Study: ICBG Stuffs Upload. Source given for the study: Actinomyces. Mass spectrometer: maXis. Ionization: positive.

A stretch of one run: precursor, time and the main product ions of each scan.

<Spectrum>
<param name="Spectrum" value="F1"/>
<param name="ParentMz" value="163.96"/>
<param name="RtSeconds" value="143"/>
<mass_to_charge>88.95 97.96 106.96 115.97 116.47 116.93 124.97 127.29 133.98 135.30 138.95 142.98 143.48 145.95 146.33 152.95 154.95 158.94 163.96</mass_to_charge>
<h>322 389 624 1000 423 685 624 47 577 114 215 645 403 342 87 228 101 335 423</h>
</Spectrum>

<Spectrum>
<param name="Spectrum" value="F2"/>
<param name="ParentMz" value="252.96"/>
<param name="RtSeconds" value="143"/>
<mass_to_charge>58.26 63.79 112.92 134.94 150.90 154.97 184.93 188.03 194.40 198.93 199.92 200.92 201.94 203.95 216.94 218.94 234.95 234.98 235.94 236.95 240.94 252.97</mass_to_charge>
<h>170 173 188 177 188 199 256 231 195 711 321 314 181 181 985 311 1000 217 263 578 195 253</h>
</Spectrum>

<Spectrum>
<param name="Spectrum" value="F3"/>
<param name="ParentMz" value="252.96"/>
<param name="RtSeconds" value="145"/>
<mass_to_charge>71.62 93.46 138.96 140.97 150.68 155.97 163.44 163.96 180.92 186.94 192.45 198.93 200.88 204.41 211.91 216.93 218.94 230.93 234.95 235.94 236.95 252.94</mass_to_charge>
<h>124 127 157 146 154 127 146 130 143 138 157 697 127 154 157 1000 143 168 705 237 229 240</h>
</Spectrum>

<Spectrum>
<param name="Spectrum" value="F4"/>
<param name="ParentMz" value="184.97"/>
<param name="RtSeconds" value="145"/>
<mass_to_charge>89.46 106.96 107.96 115.23 115.97 124.97 126.97 127.94 128.95 132.19 132.95 133.93 133.98 134.48 134.94 135.01 142.99 145.96 146.98 148.94 164.46 174.98</mass_to_charge>
<h>245 255 250 250 377 1000 250 255 260 250 241 307 599 255 514 274 236 486 250 255 283 307</h>
</Spectrum>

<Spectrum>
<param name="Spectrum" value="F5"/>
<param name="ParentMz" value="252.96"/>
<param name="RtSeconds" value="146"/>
<mass_to_charge>60.51 64.26 116.97 117.80 138.96 150.98 154.96 165.93 175.97 186.94 195.93 198.93 199.94 208.93 216.93 234.83 234.95 235.95 236.94 237.93 239.94 252.95</mass_to_charge>
<h>172 217 224 148 203 169 172 152 152 159 155 738 148 166 400 148 1000 310 245 169 155 307</h>
</Spectrum>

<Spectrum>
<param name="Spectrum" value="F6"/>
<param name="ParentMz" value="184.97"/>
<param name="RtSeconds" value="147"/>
<mass_to_charge>97.89 97.96 97.97 104.96 110.60 115.97 116.94 124.97 125.02 133.98 134.98 135.47 136.94 138.96 142.98 152.96 154.96 155.97 163.96 172.97 174.98 181.47</mass_to_charge>
<h>271 469 232 367 266 710 357 589 309 1000 266 290 290 285 386 416 304 285 251 290 261 300</h>
</Spectrum>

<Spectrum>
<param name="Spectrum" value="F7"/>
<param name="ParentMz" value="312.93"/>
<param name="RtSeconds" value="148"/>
<mass_to_charge>94.03 107.01 135.91 156.88 159.03 196.92 208.92 237.88 238.05 257.95 258.90 260.91 263.90 266.91 269.91 272.93 276.91 278.90 278.92 288.90 291.38 294.92</mass_to_charge>
<h>301 353 428 459 406 293 398 301 444 346 1000 308 338 323 406 316 496 361 346 331 391 707</h>
</Spectrum>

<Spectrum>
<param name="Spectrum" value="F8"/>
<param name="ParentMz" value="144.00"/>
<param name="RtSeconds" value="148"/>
<mass_to_charge>78.51 88.95 89.95 99.17 101.95 106.96 115.97 116.93 122.99 124.97 133.98 134.94 134.98</mass_to_charge>
<h>274 559 137 392 422 716 127 794 451 529 1000 559 520</h>
</Spectrum>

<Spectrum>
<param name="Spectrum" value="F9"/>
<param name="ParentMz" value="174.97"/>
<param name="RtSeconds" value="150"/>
<mass_to_charge>84.88 88.80 106.96 116.93 120.94 122.95 133.98 134.94 134.98 136.48 138.95 140.09 140.96 142.98 144.98 154.96 156.96 157.97 158.71 158.97 166.07 174.97</mass_to_charge>
<h>255 264 472 354 264 505 288 325 302 274 382 288 519 255 283 325 1000 354 354 382 260 670</h>
</Spectrum>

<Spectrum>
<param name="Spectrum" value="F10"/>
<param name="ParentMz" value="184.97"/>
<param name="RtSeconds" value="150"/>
<mass_to_charge>88.95 97.96 98.95 99.46 104.96 106.96 110.50 116.93 122.95 122.97 124.98 133.98 134.48 134.95 138.95 140.96 142.98 153.97 158.02 173.97 176.45 178.89</mass_to_charge>
<h>283 585 288 264 198 250 231 330 222 193 571 1000 255 236 255 217 269 226 203 255 245 203</h>
</Spectrum>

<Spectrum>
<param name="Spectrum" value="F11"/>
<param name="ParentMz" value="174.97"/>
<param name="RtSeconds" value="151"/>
<mass_to_charge>71.76 97.04 97.96 121.51 122.93 122.95 133.98 134.48 136.70 138.95 138.97 139.95 140.95 142.99 154.96 155.47 156.96 157.96 158.97 159.03 170.96 174.97</mass_to_charge>
<h>262 272 267 272 272 257 257 325 257 777 277 257 792 262 272 354 1000 301 422 306 320 796</h>
</Spectrum>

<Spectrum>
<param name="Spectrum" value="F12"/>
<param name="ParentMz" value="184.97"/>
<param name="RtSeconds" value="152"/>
<mass_to_charge>88.95 89.45 92.07 97.00 97.96 97.97 99.46 106.96 107.46 107.97 118.94 120.95 124.97 133.98 135.98 138.97 142.98 143.49 156.96 156.98 163.97 174.97</mass_to_charge>
<h>388 240 266 190 338 198 179 171 179 224 179 205 1000 855 323 175 384 255 509 228 205 190</h>
</Spectrum>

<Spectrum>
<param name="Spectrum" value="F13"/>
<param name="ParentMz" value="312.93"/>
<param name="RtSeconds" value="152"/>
<mass_to_charge>58.10 89.46 135.94 140.94 169.39 179.04 194.91 198.79 209.90 216.98 233.93 234.96 236.87 242.93 253.26 258.89 258.92 261.88 276.90 286.90 293.41 294.92</mass_to_charge>
<h>260 278 243 320 254 278 302 325 272 260 296 254 278 349 325 308 266 290 668 260 278 1000</h>
</Spectrum>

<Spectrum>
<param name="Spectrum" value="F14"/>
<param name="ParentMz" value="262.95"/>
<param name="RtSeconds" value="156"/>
<mass_to_charge>53.58 96.25 134.48 143.99 170.96 173.55 175.97 179.98 186.93 188.10 192.95 198.93 216.94 216.97 226.93 228.94 234.95 234.98 236.94 239.94 253.00 258.90</mass_to_charge>
<h>448 384 368 496 368 424 336 392 360 360 488 608 368 336 400 368 1000 544 384 488 408 384</h>
</Spectrum>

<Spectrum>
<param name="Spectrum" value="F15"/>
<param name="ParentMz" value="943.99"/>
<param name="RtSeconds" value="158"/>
<mass_to_charge>83.89 106.05 323.61 451.99 464.59 576.77 656.59 658.00 758.18 787.63 834.58 843.75 943.82 944.00 944.12</mass_to_charge>
<h>86 51 183 269 292 326 183 206 246 274 131 114 149 1000 194</h>
</Spectrum>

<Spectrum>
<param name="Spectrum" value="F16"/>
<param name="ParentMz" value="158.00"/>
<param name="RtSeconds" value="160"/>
<mass_to_charge>96.01 97.96 106.97 106.99 113.96 115.97 116.93 118.93 120.94 120.97 124.97 125.47 125.97 132.96 133.98 134.08 134.48 134.98 138.93 138.95 142.99 143.47</mass_to_charge>
<h>184 258 347 144 148 476 281 177 159 203 184 162 196 188 1000 144 214 469 155 203 340 196</h>
</Spectrum>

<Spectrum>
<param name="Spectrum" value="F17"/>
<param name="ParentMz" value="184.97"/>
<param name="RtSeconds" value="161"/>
<mass_to_charge>48.14 88.95 97.96 98.96 106.96 107.96 115.97 116.93 117.97 120.95 124.97 128.96 133.98 134.04 134.50 135.94 136.93 137.52 142.98 143.98 174.98 184.97</mass_to_charge>
<h>288 303 460 247 692 258 783 258 247 242 556 247 1000 288 258 252 268 247 596 313 338 273</h>
</Spectrum>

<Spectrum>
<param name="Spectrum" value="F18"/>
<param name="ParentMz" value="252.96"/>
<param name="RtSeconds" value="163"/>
<mass_to_charge>97.68 116.00 128.80 132.12 176.91 180.92 183.42 185.92 186.94 189.86 198.93 198.97 201.93 201.95 202.45 216.94 217.03 217.94 218.93 234.95 234.99 236.95</mass_to_charge>
<h>129 121 126 161 131 153 131 142 139 121 539 129 166 158 147 239 134 201 177 1000 220 177</h>
</Spectrum>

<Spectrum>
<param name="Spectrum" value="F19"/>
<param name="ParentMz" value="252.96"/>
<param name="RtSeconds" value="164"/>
<mass_to_charge>81.95 95.05 104.56 112.92 121.95 149.04 161.93 174.96 183.91 198.93 200.43 208.92 209.96 216.03 216.94 217.93 231.90 234.95 235.93 236.93 249.44 252.96</mass_to_charge>
<h>146 131 140 182 122 143 131 212 146 1000 152 155 128 170 403 134 134 800 131 221 173 206</h>
</Spectrum>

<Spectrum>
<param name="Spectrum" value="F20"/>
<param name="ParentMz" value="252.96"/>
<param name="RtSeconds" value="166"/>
<mass_to_charge>88.51 115.96 136.95 156.97 157.38 171.87 181.92 182.91 184.97 190.37 198.93 199.93 200.92 204.93 208.92 216.93 217.94 219.19 234.95 236.95 239.51 252.95</mass_to_charge>
<h>168 152 190 247 168 180 142 152 177 155 854 168 240 203 256 459 177 149 1000 177 139 294</h>
</Spectrum>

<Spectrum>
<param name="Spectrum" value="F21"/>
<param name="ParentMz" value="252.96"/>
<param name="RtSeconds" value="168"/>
<mass_to_charge>49.84 80.49 101.72 119.91 128.27 159.66 165.56 179.41 180.92 188.40 198.93 198.97 199.93 208.92 209.97 216.93 217.92 218.94 230.93 234.95 249.93 252.95</mass_to_charge>
<h>146 149 165 161 199 224 217 149 155 171 413 161 214 304 171 326 152 202 168 1000 161 239</h>
</Spectrum>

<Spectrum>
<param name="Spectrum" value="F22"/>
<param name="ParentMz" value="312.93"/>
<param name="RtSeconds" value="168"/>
<mass_to_charge>57.99 143.17 147.00 163.95 172.95 186.88 188.22 206.91 223.38 232.88 233.89 258.90 258.94 260.90 269.92 276.91 279.90 281.93 291.89 294.92 296.90 312.93</mass_to_charge>
<h>480 344 304 297 372 358 351 304 338 331 385 696 358 331 358 736 534 331 426 1000 385 487</h>
</Spectrum>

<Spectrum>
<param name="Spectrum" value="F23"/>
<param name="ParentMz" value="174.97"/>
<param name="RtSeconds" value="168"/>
<mass_to_charge>53.28 63.41 88.95 97.96 116.99 118.97 120.96 121.94 122.95 124.97 127.94 133.98 136.97 138.95 140.96 152.95 156.96 156.97 157.96 163.96 166.95 174.97</mass_to_charge>
<h>163 156 166 297 173 163 180 163 336 173 170 353 184 583 163 177 442 166 170 177 166 1000</h>
</Spectrum>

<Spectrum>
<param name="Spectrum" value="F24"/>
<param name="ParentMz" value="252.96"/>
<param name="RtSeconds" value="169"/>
<mass_to_charge>58.51 69.62 89.97 126.29 141.42 153.59 155.92 164.06 175.48 180.92 181.00 182.92 185.93 196.40 198.93 203.92 216.94 233.94 234.95 235.95 239.94 248.93</mass_to_charge>
<h>198 206 214 189 193 206 193 210 210 300 198 202 193 230 1000 189 786 206 876 362 189 206</h>
</Spectrum>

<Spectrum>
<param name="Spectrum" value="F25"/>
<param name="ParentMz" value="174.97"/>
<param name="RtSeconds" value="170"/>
<mass_to_charge>72.57 97.96 106.98 116.47 120.94 120.95 122.94 124.98 133.98 134.95 135.94 136.94 138.95 140.96 143.49 147.04 150.97 156.96 157.97 158.96 163.96 174.97</mass_to_charge>
<h>215 229 248 346 206 257 402 229 1000 257 252 243 981 654 210 215 285 640 206 294 248 584</h>
</Spectrum>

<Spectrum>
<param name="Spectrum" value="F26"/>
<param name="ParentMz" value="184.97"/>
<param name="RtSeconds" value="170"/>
<mass_to_charge>88.96 93.60 97.96 101.96 105.10 106.97 115.97 116.45 120.95 124.97 125.06 125.97 131.02 133.83 133.98 136.94 138.97 143.48 143.98 144.98 164.96 174.99</mass_to_charge>
<h>260 321 475 265 276 337 1000 309 304 542 298 287 282 287 271 298 265 376 348 271 287 337</h>
</Spectrum>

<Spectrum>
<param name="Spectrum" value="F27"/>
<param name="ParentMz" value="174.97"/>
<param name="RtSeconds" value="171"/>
<mass_to_charge>50.33 65.87 88.96 97.97 106.96 110.97 112.07 120.94 120.95 124.97 125.48 134.94 138.95 140.95 148.95 152.95 156.96 157.96 158.96 161.42 170.97 174.97</mass_to_charge>
<h>227 217 314 201 217 237 278 237 593 227 283 227 902 227 206 232 948 211 263 247 268 1000</h>
</Spectrum>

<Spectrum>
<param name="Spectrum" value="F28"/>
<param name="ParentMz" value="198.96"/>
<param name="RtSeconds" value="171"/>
<mass_to_charge>83.52 95.15 112.07 116.78 116.98 120.94 128.95 133.98 134.60 138.95 139.98 140.93 150.91 150.96 156.96 158.97 159.97 163.91 174.97 175.97 176.95 176.98</mass_to_charge>
<h>323 480 362 465 370 370 362 402 417 693 354 370 331 331 646 575 346 425 1000 370 323 339</h>
</Spectrum>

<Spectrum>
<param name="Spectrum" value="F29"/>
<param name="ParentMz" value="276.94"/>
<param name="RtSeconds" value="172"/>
<mass_to_charge>80.26 94.54 143.01 149.02 152.95 161.92 162.94 167.89 170.96 178.55 194.91 198.93 199.43 200.42 203.40 216.94 216.97 217.94 219.91 232.44 235.42 252.99</mass_to_charge>
<h>310 500 373 365 365 317 452 317 302 373 421 1000 405 317 373 643 333 397 325 587 310 428</h>
</Spectrum>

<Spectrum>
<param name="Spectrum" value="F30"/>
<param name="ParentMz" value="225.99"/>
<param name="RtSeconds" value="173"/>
<mass_to_charge>78.86 89.94 104.96 120.95 128.96 130.95 136.95 138.96 140.98 149.95 156.97 162.93 162.97 166.95 167.91 168.96 169.92 174.98 179.06 184.97 185.97 192.96</mass_to_charge>
<h>248 221 289 275 235 342 362 1000 228 470 369 208 275 215 302 269 309 208 282 678 255 269</h>
</Spectrum>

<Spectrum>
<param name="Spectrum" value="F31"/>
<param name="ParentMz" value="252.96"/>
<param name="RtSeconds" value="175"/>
<mass_to_charge>65.56 82.72 102.00 154.00 165.90 180.92 182.49 194.91 198.93 200.93 201.45 208.92 216.93 216.96 217.95 218.93 218.96 230.92 234.95 235.41 235.96 252.94</mass_to_charge>
<h>219 163 208 170 180 371 173 208 1000 290 198 219 293 177 166 276 237 237 915 173 283 336</h>
</Spectrum>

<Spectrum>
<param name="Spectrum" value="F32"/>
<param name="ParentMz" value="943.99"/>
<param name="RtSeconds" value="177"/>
<mass_to_charge>243.31 321.70 421.73 501.48 545.98 612.78 614.98 621.71 694.09 715.67 723.62 753.66 888.96 921.98 944.00</mass_to_charge>
<h>336 420 42 185 168 109 655 386 302 269 168 252 244 134 1000</h>
</Spectrum>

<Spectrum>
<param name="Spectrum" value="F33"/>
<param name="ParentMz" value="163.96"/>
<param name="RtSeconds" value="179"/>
<mass_to_charge>97.96 98.95 106.97 109.46 115.97 124.98 125.12 125.36 133.98 134.94 134.97 136.18 137.96 142.93 142.98 146.45 152.96 153.95 155.46 155.97 156.96 163.96</mass_to_charge>
<h>399 248 641 386 288 484 255 229 1000 359 294 274 333 261 824 274 177 242 320 301 314 281</h>
</Spectrum>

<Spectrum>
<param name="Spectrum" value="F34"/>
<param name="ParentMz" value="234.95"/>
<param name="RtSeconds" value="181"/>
<mass_to_charge>108.06 119.03 126.36 132.90 133.97 152.93 178.93 180.92 182.92 194.94 195.92 197.05 197.41 198.93 200.92 200.94 210.92 212.92 216.94 218.94 223.44 234.94</mass_to_charge>
<h>458 374 430 458 495 523 402 365 477 458 411 636 458 972 430 439 448 486 1000 514 495 962</h>
</Spectrum>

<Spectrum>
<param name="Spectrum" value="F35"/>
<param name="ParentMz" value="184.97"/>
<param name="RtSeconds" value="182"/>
<mass_to_charge>88.95 97.95 98.98 106.96 115.97 117.97 124.90 124.97 125.94 126.93 133.87 133.98 134.48 138.95 142.98 143.20 145.95 154.12 163.96 173.97 174.99 176.99</mass_to_charge>
<h>205 205 245 277 518 232 205 277 241 201 188 1000 263 384 245 201 254 228 263 237 344 299</h>
</Spectrum>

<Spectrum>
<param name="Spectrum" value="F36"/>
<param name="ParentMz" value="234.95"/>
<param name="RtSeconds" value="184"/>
<mass_to_charge>61.61 96.68 106.80 120.95 122.97 124.20 134.49 155.05 160.91 160.94 163.91 177.40 181.96 182.95 187.45 198.93 200.95 202.96 203.93 208.92 216.94 234.95</mass_to_charge>
<h>316 293 328 592 299 293 316 356 333 345 310 316 299 362 310 1000 293 339 351 402 546 569</h>
</Spectrum>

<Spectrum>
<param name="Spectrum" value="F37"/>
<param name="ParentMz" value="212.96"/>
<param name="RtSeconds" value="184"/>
<mass_to_charge>106.97 115.97 116.46 116.93 118.94 120.95 124.97 125.04 125.48 133.98 134.48 140.30 143.49 144.98 154.96 164.81 172.97 173.46 175.93 182.94 183.44 192.98</mass_to_charge>
<h>351 239 252 239 252 212 757 257 257 1000 478 225 243 216 216 252 207 252 288 225 212 248</h>
</Spectrum>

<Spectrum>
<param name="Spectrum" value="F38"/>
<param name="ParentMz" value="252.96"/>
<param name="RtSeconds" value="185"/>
<mass_to_charge>82.89 86.13 109.57 122.53 124.77 143.20 154.98 168.94 169.48 169.91 183.91 198.93 202.00 214.95 216.94 218.93 220.01 232.96 234.95 235.00 236.94 252.96</mass_to_charge>
<h>186 180 169 214 139 183 193 139 166 176 146 739 169 159 400 139 180 156 1000 149 424 142</h>
</Spectrum>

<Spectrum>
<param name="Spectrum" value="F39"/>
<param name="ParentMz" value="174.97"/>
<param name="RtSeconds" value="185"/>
<mass_to_charge>51.66 70.09 71.56 97.96 106.97 107.00 107.46 116.93 117.94 119.67 120.94 125.00 132.13 134.48 134.95 135.98 138.95 142.98 143.48 156.97 170.11 174.97</mass_to_charge>
<h>282 292 346 298 287 255 303 255 282 271 271 250 250 282 261 266 633 287 282 665 245 1000</h>
</Spectrum>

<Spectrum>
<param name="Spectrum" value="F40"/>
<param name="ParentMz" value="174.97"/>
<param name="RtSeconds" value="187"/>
<mass_to_charge>69.41 90.38 106.96 114.40 115.97 116.47 123.94 127.97 131.98 134.98 137.97 138.95 139.96 140.97 142.98 143.99 156.96 158.96 163.96 165.48 171.04 174.97</mass_to_charge>
<h>230 213 244 222 230 230 217 252 217 230 287 648 344 248 678 448 1000 370 230 222 239 917</h>
</Spectrum>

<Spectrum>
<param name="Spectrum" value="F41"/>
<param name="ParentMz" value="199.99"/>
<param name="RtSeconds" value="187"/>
<mass_to_charge>46.55 62.67 76.61 88.24 116.94 120.95 122.95 126.97 134.94 135.08 138.95 139.95 142.95 158.43 158.47 158.97 165.05 171.97 174.98 175.00 175.97 176.98</mass_to_charge>
<h>283 290 372 338 490 414 379 421 345 283 517 421 331 338 359 607 386 310 1000 379 283 283</h>
</Spectrum>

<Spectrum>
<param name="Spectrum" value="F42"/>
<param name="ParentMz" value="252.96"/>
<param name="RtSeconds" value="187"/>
<mass_to_charge>101.63 107.64 156.44 163.41 166.23 170.53 177.40 180.92 183.93 198.93 199.92 200.93 207.43 208.73 211.89 216.94 218.94 221.92 234.95 235.95 239.04 252.95</mass_to_charge>
<h>160 180 163 177 177 163 170 252 177 311 173 160 160 173 193 542 209 196 1000 203 180 219</h>
</Spectrum>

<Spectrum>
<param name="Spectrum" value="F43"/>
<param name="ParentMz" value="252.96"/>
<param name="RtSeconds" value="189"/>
<mass_to_charge>127.01 165.90 168.91 170.08 174.98 178.93 192.96 194.92 198.93 199.93 208.92 216.94 217.94 218.93 225.45 231.43 234.24 234.95 235.92 239.93 247.25 252.96</mass_to_charge>
<h>134 153 134 134 264 172 150 194 640 143 248 516 140 239 172 153 156 1000 162 198 146 239</h>
</Spectrum>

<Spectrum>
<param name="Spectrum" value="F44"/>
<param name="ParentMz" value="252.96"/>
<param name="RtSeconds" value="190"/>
<mass_to_charge>52.36 75.49 134.94 148.50 157.26 157.69 162.44 165.90 168.36 173.93 175.90 180.92 198.93 200.92 208.09 208.93 216.94 216.98 234.95 236.94 239.93 252.95</mass_to_charge>
<h>169 219 211 198 173 207 194 224 177 219 270 194 498 194 186 439 684 190 1000 173 224 426</h>
</Spectrum>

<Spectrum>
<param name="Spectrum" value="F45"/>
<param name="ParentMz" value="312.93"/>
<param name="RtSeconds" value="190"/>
<mass_to_charge>49.39 141.98 157.97 180.91 203.91 219.20 230.94 231.50 241.93 242.94 247.37 253.91 258.90 259.89 269.40 270.91 273.13 276.90 277.91 279.38 294.91 296.92</mass_to_charge>
<h>259 213 234 239 269 244 208 223 223 279 279 223 1000 218 294 239 269 335 218 310 777 249</h>
</Spectrum>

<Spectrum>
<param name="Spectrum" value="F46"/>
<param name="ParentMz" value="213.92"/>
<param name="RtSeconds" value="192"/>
<mass_to_charge>76.14 93.84 115.91 115.97 116.93 117.94 119.94 124.98 133.98 138.96 139.96 142.98 143.49 152.91 152.93 152.96 163.96 164.92 172.97 177.05 179.99 203.44</mass_to_charge>
<h>423 490 471 567 789 433 510 481 1000 385 414 510 442 481 644 375 500 414 404 481 414 385</h>
</Spectrum>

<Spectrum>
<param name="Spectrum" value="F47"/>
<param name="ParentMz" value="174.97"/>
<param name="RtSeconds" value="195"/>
<mass_to_charge>63.84 64.81 66.16 106.96 107.96 111.94 115.97 120.95 124.97 133.92 133.98 134.48 137.94 138.95 140.96 142.98 143.49 143.94 156.96 157.96 163.97 174.98</mass_to_charge>
<h>199 233 169 398 199 195 225 403 191 174 191 246 186 182 186 225 246 208 1000 394 216 441</h>
</Spectrum>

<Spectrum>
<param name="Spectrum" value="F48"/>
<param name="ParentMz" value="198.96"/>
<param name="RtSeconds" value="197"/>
<mass_to_charge>56.73 69.35 76.44 91.13 95.40 116.93 120.95 122.95 128.96 138.96 139.95 140.96 141.97 150.95 156.96 158.97 168.92 168.96 174.97 175.98 176.98 196.92</mass_to_charge>
<h>187 217 213 191 200 187 391 413 204 1000 317 539 252 222 744 396 187 330 926 222 443 187</h>
</Spectrum>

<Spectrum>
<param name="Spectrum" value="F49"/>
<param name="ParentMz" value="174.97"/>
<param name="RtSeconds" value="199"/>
<mass_to_charge>87.85 88.95 97.95 104.95 106.96 110.90 116.98 120.95 121.69 125.00 130.96 135.18 138.74 138.95 138.96 139.95 140.98 143.48 153.94 156.96 174.97 175.06</mass_to_charge>
<h>364 448 329 420 545 469 385 644 357 301 336 441 364 741 1000 399 482 322 308 727 755 308</h>
</Spectrum>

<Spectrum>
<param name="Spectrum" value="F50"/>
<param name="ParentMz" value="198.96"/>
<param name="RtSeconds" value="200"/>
<mass_to_charge>70.90 105.39 111.01 117.42 118.64 119.45 121.95 122.95 138.95 140.96 151.12 156.97 158.97 159.98 166.07 168.97 170.41 176.98 177.98 178.91 194.99 196.95</mass_to_charge>
<h>139 176 152 149 146 169 142 285 1000 292 142 566 308 166 156 146 146 371 195 156 146 169</h>
</Spectrum>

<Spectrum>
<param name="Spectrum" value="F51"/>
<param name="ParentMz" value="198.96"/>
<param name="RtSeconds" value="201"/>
<mass_to_charge>47.07 62.89 76.32 99.93 116.93 120.95 122.92 122.95 134.94 138.96 139.46 139.95 144.45 145.96 156.96 157.97 158.97 162.94 172.37 173.96 174.97 176.98</mass_to_charge>
<h>251 205 279 251 256 358 237 442 219 488 246 214 209 265 1000 219 554 237 237 270 833 907</h>
</Spectrum>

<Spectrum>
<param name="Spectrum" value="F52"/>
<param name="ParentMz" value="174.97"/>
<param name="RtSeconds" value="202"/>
<mass_to_charge>89.97 105.49 106.96 114.97 115.97 116.47 116.98 117.93 120.95 122.95 124.98 125.96 138.95 140.94 140.97 142.98 146.00 156.96 157.97 160.92 174.97 175.00</mass_to_charge>
<h>695 328 288 266 271 271 367 277 277 571 396 254 684 260 271 282 345 813 271 305 1000 282</h>
</Spectrum>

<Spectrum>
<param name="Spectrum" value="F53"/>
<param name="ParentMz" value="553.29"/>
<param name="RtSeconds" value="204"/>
<mass_to_charge>61.75 72.86 77.38 101.07 115.92 117.52 127.09 129.06 129.10 140.08 155.08 171.07 176.07 177.47 181.06 212.14 255.14 268.14 334.68 382.63 400.23 437.24</mass_to_charge>
<h>191 201 207 283 198 191 373 194 1000 293 239 194 220 220 261 188 341 213 217 201 223 248</h>
</Spectrum>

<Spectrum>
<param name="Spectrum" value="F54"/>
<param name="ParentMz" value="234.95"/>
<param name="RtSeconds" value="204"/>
<mass_to_charge>69.83 92.81 100.99 120.08 132.90 146.06 156.97 157.95 158.97 160.91 164.47 168.92 183.91 189.93 192.59 212.96 216.93 216.95 217.94 218.93 223.95 234.95</mass_to_charge>
<h>271 247 241 313 247 295 283 295 289 277 271 271 482 283 277 265 566 307 295 626 355 1000</h>
</Spectrum>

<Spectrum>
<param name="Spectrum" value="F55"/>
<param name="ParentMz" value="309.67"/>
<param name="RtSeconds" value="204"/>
<mass_to_charge>84.99 113.32 120.08 121.08 127.09 129.10 130.11 156.98 178.44 184.55 196.91 206.15 227.14 242.90 246.14 253.11 256.93 260.50 260.93 286.93 290.90 294.91</mass_to_charge>
<h>202 197 1000 182 258 237 202 187 298 237 202 298 187 268 187 293 207 313 217 232 268 182</h>
</Spectrum>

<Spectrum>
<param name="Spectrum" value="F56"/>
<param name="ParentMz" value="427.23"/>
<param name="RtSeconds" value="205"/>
<mass_to_charge>65.11 69.71 124.03 143.08 143.10 158.10 171.08 172.08 175.12 183.03 221.62 230.15 250.91 256.15 304.36 337.51 345.92 349.63 359.87 370.52 425.24 427.23</mass_to_charge>
<h>283 377 327 667 358 390 1000 365 497 346 352 314 283 283 409 365 271 283 346 390 560 277</h>
</Spectrum>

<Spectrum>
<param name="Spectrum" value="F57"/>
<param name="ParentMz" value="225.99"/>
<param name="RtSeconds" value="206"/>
<mass_to_charge>104.96 116.97 120.95 138.96 140.07 143.01 149.96 151.43 152.95 156.97 164.92 165.97 166.96 168.93 174.13 174.29 174.97 182.93 184.97 193.95 195.92 202.98</mass_to_charge>
<h>333 252 292 762 354 340 231 347 197 1000 197 292 245 381 415 354 333 415 245 395 224 313</h>
</Spectrum>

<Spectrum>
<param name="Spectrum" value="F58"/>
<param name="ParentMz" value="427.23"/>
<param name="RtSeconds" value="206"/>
<mass_to_charge>68.83 73.88 101.07 116.07 143.08 152.58 158.09 171.08 197.09 212.14 215.12 221.62 247.00 255.14 269.92 277.43 279.95 311.88 335.84 382.21 406.36 425.21</mass_to_charge>
<h>212 235 358 350 1000 212 292 642 277 350 231 365 208 750 238 212 212 238 212 254 227 519</h>
</Spectrum>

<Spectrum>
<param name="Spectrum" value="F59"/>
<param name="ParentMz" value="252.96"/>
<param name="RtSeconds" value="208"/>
<mass_to_charge>82.14 94.70 96.81 109.11 109.44 124.01 134.94 180.92 181.92 198.93 199.93 200.92 211.06 215.94 216.89 216.94 217.43 231.06 234.95 235.94 235.98 236.94</mass_to_charge>
<h>228 204 325 199 219 214 199 248 248 1000 369 219 199 219 228 340 301 214 777 243 238 471</h>
</Spectrum>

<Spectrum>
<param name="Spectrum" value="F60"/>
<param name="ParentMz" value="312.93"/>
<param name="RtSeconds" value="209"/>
<mass_to_charge>94.06 120.09 184.91 196.94 214.92 216.92 222.94 237.01 237.88 240.89 248.61 258.79 258.90 258.92 260.90 264.90 271.40 276.91 294.91 296.92 310.39 312.93</mass_to_charge>
<h>538 591 548 591 624 484 495 484 484 516 570 473 882 1000 591 538 505 828 527 613 570 473</h>
</Spectrum>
